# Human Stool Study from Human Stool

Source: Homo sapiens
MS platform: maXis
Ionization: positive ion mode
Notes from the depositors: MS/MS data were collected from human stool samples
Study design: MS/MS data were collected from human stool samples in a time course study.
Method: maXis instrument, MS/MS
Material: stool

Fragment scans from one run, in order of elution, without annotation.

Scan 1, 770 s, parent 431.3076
431.3094 36
415.3490 28
414.3417 79
192.1118 18
191.1051 32
189.0883 24
169.0275 15
152.0834 42
151.0757 100
150.0660 43

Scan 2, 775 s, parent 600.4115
440.2912 44
352.2316 48
325.2125 35
309.2142 27
299.1936 31
221.1510 100
199.1431 30
165.0887 28
145.1011 27
121.1002 30

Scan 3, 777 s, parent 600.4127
597.4793 33
597.4271 25
440.2873 26
340.2365 34
325.2162 24
221.1503 100
203.1728 27
181.1152 27
173.1299 26
165.0918 39

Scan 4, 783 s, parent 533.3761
533.3748 30
409.3193 10
408.3113 31
407.3076 100
307.3073 5
302.9817 6
290.1586 5
177.1000 5
137.1057 5
123.0838 5

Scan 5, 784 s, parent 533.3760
533.3754 18
449.1055 3
409.3171 4
408.3160 21
407.3093 100
390.2900 4
389.2986 4
277.2276 3
232.0432 3
147.0506 3

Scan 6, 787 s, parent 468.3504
468.3549 100
466.5381 23
385.8034 10
305.2779 23
284.1837 10
268.9656 10
252.1012 9
187.0297 12
164.8284 13
115.9657 11

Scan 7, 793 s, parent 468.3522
468.3547 100
399.2492 10
363.2018 19
314.7779 10
306.2882 13
305.2740 22
227.0619 13
186.0620 30
170.9960 12
160.0720 30

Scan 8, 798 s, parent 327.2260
327.2254 100
325.2100 32
285.2791 14
261.9013 15
256.2624 22
217.8806 14
216.9866 14
210.8830 15
117.0899 15
109.0992 22

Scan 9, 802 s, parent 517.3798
517.3802 100
515.4116 7
469.4176 8
370.3436 8
357.3333 9
356.3535 7
356.3254 11
192.0563 7
134.0966 9
116.0768 7

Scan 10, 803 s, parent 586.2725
302.1571 13
301.1506 39
300.1372 26
299.1352 100
288.1415 23
287.1366 14
286.1273 38
227.1154 8
160.0866 8
157.1042 8

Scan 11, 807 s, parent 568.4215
338.2586 44
211.1474 54
197.1312 59
185.1298 39
173.1310 47
159.1143 48
157.0991 56
145.0991 100
133.1005 63
119.0844 40

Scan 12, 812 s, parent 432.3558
192.1108 9
191.1051 100
189.0906 10
177.0849 11
164.0822 38
161.1293 7
152.0811 14
151.0750 27
149.0252 7
145.1009 7

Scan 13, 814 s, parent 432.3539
413.3383 22
192.1084 18
191.1046 100
189.0907 19
177.0511 24
173.1530 14
165.0879 17
164.0801 92
152.0823 16
151.0749 60

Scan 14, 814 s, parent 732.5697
415.2997 22
414.2960 100
340.2743 10
339.2635 25
321.2538 25
229.1557 18
215.1784 17
161.1313 10
135.1157 12
133.0980 10

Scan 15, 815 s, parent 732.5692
416.3023 10
415.2969 32
414.2961 100
339.2648 17
322.2653 11
321.2543 17
304.1847 10
225.1640 9
201.1651 9
184.0734 8

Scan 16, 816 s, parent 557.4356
557.4307 100
555.4149 10
497.2802 6
319.0954 6
285.3010 6
279.2314 5
258.0470 6
240.2136 6
123.1193 6
121.1014 7

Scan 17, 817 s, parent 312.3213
312.3236 100
310.3057 21
268.1641 10
230.1366 10
210.8583 10
192.0732 11
191.1157 10
163.1458 12
130.1241 11
124.0938 10

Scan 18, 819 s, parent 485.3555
485.3555 100
483.3734 35
483.3420 29
376.3936 12
321.2403 11
188.1051 10
177.1625 10
169.0789 12
160.1185 10
137.0609 15

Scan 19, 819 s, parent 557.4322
557.4331 100
534.5220 6
481.2767 6
427.1642 6
392.2173 6
373.9411 7
356.2697 6
302.1310 6
270.2797 7
227.0713 6

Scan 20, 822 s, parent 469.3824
469.3821 100
467.5413 5
466.5311 4
367.2565 4
341.3067 6
341.0938 3
241.1762 4
222.0081 4
163.1088 3
61.9306 3

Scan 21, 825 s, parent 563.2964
563.2961 100
560.5397 5
537.2710 5
536.3152 6
535.2795 13
447.2608 9
437.2535 7
434.2113 5
310.3167 7
264.2579 8

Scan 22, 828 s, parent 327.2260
327.2251 100
325.2089 23
256.2603 14
245.8800 13
243.8830 11
238.8719 18
235.8972 12
214.1292 11
192.8675 25
118.9707 11

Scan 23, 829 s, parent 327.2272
327.2266 100
325.2056 37
285.2187 14
256.2547 18
243.8783 20
238.8707 14
193.1602 13
152.1046 13
124.0850 17
118.9644 20

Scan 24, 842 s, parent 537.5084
537.5092 100
535.3202 30
461.2262 12
340.2830 21
262.2570 11
254.2458 12
231.9952 11
187.1205 17
156.0823 11
122.0654 13

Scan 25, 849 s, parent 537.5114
537.5070 100
535.3245 25
355.3154 21
354.2988 16
282.2743 17
260.7844 11
248.2497 12
225.0390 12
197.2062 12
168.0337 12

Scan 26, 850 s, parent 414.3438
414.3447 48
205.1174 14
203.0986 12
191.1041 37
184.1698 16
177.0869 26
164.0812 16
152.0800 27
151.0736 100
150.0669 25

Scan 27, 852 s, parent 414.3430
414.3422 15
191.1039 28
177.0900 12
175.0746 10
165.0890 11
152.0790 9
151.0739 100
150.0657 28
135.0790 10
123.0724 11

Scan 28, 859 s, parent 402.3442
402.3452 36
335.2188 9
192.1160 10
191.1068 8
177.0895 100
159.0807 14
150.0636 27
138.0663 29
137.0574 46
136.0493 16

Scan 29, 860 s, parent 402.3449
402.3442 41
178.0930 11
177.0894 65
163.0725 15
150.0651 17
149.0926 8
138.0658 46
137.0584 100
136.0513 28
121.0644 11

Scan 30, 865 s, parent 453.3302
453.3334 23
271.1678 3
190.1995 3
188.0721 3
188.0411 17
187.0351 100
187.0002 3
185.0131 3
167.9800 3
132.0587 3

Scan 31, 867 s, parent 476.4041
432.3474 16
431.3464 53
207.1006 21
193.0826 17
189.0885 11
179.0679 16
168.0715 17
167.0687 100
165.0543 27
151.0744 26

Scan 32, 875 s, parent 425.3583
203.1086 31
191.1436 16
191.1064 22
187.1088 24
175.1129 26
173.0097 15
165.0904 100
163.1112 29
133.1000 17
62.0605 17

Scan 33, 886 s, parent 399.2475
369.3445 100
261.2568 66
243.2263 49
201.1592 46
172.1245 57
161.1309 76
149.1374 60
147.1184 80
116.1329 51
107.0864 45

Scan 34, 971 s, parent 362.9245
355.6711 10
258.0258 11
227.0003 10
226.9501 32
204.0655 10
182.1103 13
162.0920 10
158.9632 100
156.1349 10
90.9759 21

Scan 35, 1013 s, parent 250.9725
231.8474 17
206.9186 15
185.9331 19
166.9135 18
137.9649 15
133.9690 36
131.9790 22
117.9586 20
116.9612 20
115.9601 100
